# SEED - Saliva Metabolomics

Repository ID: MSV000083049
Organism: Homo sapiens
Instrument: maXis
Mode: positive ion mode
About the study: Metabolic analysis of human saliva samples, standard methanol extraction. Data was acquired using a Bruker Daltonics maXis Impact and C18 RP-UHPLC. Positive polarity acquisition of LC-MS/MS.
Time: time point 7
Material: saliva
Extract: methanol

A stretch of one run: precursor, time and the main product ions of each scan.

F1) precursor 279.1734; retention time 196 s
(86.0977; 138);
(103.0563; 119);
(110.0734; 28);
(120.0825; 999);
(121.0849; 75)

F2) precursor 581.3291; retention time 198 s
(70.0665; 130);
(195.1147; 72);
(197.1056; 87);
(213.1402; 83);
(214.1323; 134);
(247.1686; 119);
(261.1661; 319);
(279.1367; 999);
(280.1398; 178);
(295.6952; 76);
(299.2225; 62);
(309.6929; 345);
(310.1937; 161);
(327.2170; 309);
(328.2191; 51);
(335.2107; 44);
(358.2190; 134);
(358.7210; 65);
(407.2459; 47);
(424.2702; 69);
(529.3171; 67);
(544.2819; 65)

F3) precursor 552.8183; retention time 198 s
(70.0664; 200);
(112.0887; 59);
(126.0570; 57);
(136.0765; 68);
(157.1107; 57);
(170.1308; 94);
(173.1307; 56);
(184.1283; 631);
(195.1152; 114);
(233.1570; 152);
(242.2008; 113);
(247.1099; 71);
(266.1524; 68);
(270.1954; 314);
(279.1368; 999);
(280.1404; 140);
(281.1813; 247);
(329.7089; 62);
(335.2111; 77);
(367.2505; 109);
(432.2664; 67);
(529.3177; 115)

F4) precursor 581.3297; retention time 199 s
(70.0664; 157);
(195.1142; 113);
(197.1058; 112);
(213.1410; 117);
(214.1318; 151);
(247.1681; 144);
(261.1663; 405);
(279.1365; 999);
(280.1400; 192);
(295.6959; 75);
(299.2227; 78);
(309.6929; 336);
(310.1939; 152);
(327.2173; 368);
(328.2198; 60);
(358.2194; 116);
(358.7209; 68);
(407.2461; 56);
(424.2706; 82);
(432.2660; 58);
(529.3195; 81);
(544.2813; 59)

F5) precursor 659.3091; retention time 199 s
(136.0773; 351);
(141.1035; 37);
(157.0629; 58);
(169.0991; 54);
(174.0893; 76);
(185.0576; 85);
(202.0844; 999);
(203.0874; 87);
(226.1202; 49);
(249.1626; 121);
(263.1422; 51);
(277.1580; 67);
(295.1682; 48);
(320.1278; 116);
(337.1546; 68);
(365.1490; 466);
(366.1517; 97);
(394.2117; 68);
(433.2137; 41);
(478.2330; 54);
(585.3092; 51);
(656.3450; 43)

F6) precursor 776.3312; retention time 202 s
(127.0881; 94);
(136.0773; 267);
(155.0826; 221);
(193.0991; 171);
(204.0866; 55);
(221.0947; 134);
(226.1204; 201);
(230.1140; 95);
(278.1168; 198);
(279.1366; 999);
(280.1396; 141);
(335.1385; 64);
(336.1593; 468);
(337.1632; 81);
(396.1632; 65);
(413.1830; 103);
(470.2097; 78);
(498.2057; 66);
(499.2185; 82);
(504.2500; 128);
(538.2354; 52);
(776.3317; 168)

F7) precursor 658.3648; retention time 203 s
(141.1038; 95);
(169.0988; 134);
(226.1199; 88);
(263.1406; 113);
(266.1520; 92);
(279.1362; 999);
(280.1394; 170);
(324.2051; 113);
(330.1877; 107);
(338.2028; 330);
(338.7036; 148);
(368.2071; 139);
(372.7318; 90);
(386.7294; 422);
(387.2319; 189);
(394.2102; 136);
(435.2559; 180);
(435.7573; 124);
(481.2906; 105);
(519.3007; 85);
(544.2789; 128);
(585.3059; 112)

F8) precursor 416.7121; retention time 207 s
(70.0660; 406);
(102.0565; 115);
(110.0723; 999);
(112.0887; 129);
(120.0822; 493);
(123.0559; 127);
(140.0829; 252);
(198.1135; 646);
(212.1116; 228);
(234.1378; 145);
(235.1206; 217);
(241.1338; 109);
(263.1411; 337);
(272.1486; 206);
(277.1434; 741);
(278.1468; 130);
(294.1704; 523);
(295.1695; 123);
(314.1475; 102);
(395.2175; 313);
(405.2256; 169);
(406.1872; 131)

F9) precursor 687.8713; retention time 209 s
(70.0663; 40);
(155.0834; 30);
(229.1566; 134);
(252.1360; 33);
(268.1428; 58);
(286.1788; 31);
(309.6621; 29);
(358.1883; 26);
(367.2014; 20);
(383.2325; 65);
(434.2366; 54);
(434.7376; 24);
(480.2852; 177);
(481.2884; 47);
(496.7595; 42);
(497.2611; 26);
(536.2988; 20);
(618.3156; 53);
(631.3287; 65);
(631.8303; 49);
(632.3333; 20);
(687.8713; 999)

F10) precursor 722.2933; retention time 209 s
(87.0574; 87);
(129.1041; 72);
(133.0624; 431);
(136.0770; 999);
(137.0825; 82);
(185.0570; 76);
(213.0539; 149);
(221.0922; 74);
(230.0784; 171);
(231.0626; 318);
(233.0948; 75);
(248.0897; 481);
(249.0894; 82);
(249.1626; 86);
(250.1214; 80);
(251.1044; 167);
(277.1563; 94);
(279.1035; 243);
(336.1217; 209);
(365.1494; 73);
(393.1414; 99);
(411.1545; 216)

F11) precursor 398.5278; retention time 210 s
(70.0667; 131);
(110.0728; 999);
(112.0887; 71);
(120.0823; 390);
(121.0853; 44);
(166.0654; 44);
(179.0936; 44);
(197.1075; 80);
(202.1105; 96);
(208.0720; 44);
(225.0998; 226);
(231.1230; 69);
(235.1211; 61);
(236.1176; 70);
(242.1256; 52);
(247.1299; 60);
(252.1444; 49);
(258.0991; 77);
(275.1285; 123);
(277.1420; 73);
(314.1372; 90);
(381.2042; 48)

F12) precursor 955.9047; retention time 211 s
(86.0972; 486);
(167.0833; 395);
(185.0941; 200);
(219.1359; 999);
(244.0941; 194);
(254.1158; 281);
(266.1515; 385);
(284.1627; 457);
(353.1847; 169);
(359.1243; 197);
(381.1785; 207);
(397.2470; 279);
(398.2033; 195);
(426.2014; 485);
(502.2889; 750);
(503.2922; 197);
(555.2419; 767);
(556.2484; 209);
(589.3218; 277);
(670.2726; 626);
(671.2738; 227);
(769.3378; 401)
